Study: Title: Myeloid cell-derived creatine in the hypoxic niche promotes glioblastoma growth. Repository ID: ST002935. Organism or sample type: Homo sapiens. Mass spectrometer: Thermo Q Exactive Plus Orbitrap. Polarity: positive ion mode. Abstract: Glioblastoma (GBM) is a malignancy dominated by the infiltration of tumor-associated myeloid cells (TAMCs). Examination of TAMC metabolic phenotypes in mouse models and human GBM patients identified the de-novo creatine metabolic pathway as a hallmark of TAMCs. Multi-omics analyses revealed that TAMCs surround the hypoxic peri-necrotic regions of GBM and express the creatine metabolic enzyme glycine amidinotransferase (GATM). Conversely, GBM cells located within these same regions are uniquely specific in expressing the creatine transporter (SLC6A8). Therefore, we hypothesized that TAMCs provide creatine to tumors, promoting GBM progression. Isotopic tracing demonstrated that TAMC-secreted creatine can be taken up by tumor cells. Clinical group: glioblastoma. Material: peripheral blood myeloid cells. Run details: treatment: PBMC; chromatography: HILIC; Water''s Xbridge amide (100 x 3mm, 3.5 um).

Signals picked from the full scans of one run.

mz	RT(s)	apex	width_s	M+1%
110.0600	512	3.5e4	20	-
137.9435	512	3.4e4	66	-
208.0748	512	3.4e4	36	-
144.0469	512	3.2e4	8	-
139.1229	512	2.8e4	16	-
261.9460	512	2.7e4	14	-
61.3074	512	2.5e4	30	-
128.0818	512	2.4e4	24	-
120.1019	512	2.3e4	14	-
183.1239	512	2.1e4	30	-
414.0076	514	4.0e5	10	-
189.0303	514	3.9e5	10	-
398.0329	514	3.8e5	8	-
127.0213	514	3.1e5	10	-
203.2230	514	3.0e5	30	16
539.0223	514	2.6e5	8	-
393.0775	514	2.6e5	8	-
435.9893	514	2.1e5	10	-
127.0189	514	1.8e5	10	-
523.0482	514	1.7e5	8	-
451.9639	514	1.6e5	8	-
518.0920	514	1.3e5	8	-
420.0149	514	9.9e4	8	-
229.1546	514	9.4e4	16	-
576.9763	514	7.7e4	8	-
77.0709	514	7.6e4	28	-
261.1308	514	6.6e4	119	-
215.2229	514	6.1e4	26	-
245.2465	514	5.9e4	30	-
288.9919	514	5.7e4	10	-
437.9846	514	4.9e4	8	-
265.0165	514	4.7e4	10	-
160.1808	514	4.2e4	20	-
103.0865	514	3.7e4	66	-
183.1128	514	3.7e4	32	-
302.9724	514	3.5e4	14	-
125.1073	514	3.4e4	90	-
226.9860	514	3.2e4	12	-
225.9523	514	2.7e4	14	-
441.9966	514	2.5e4	8	-
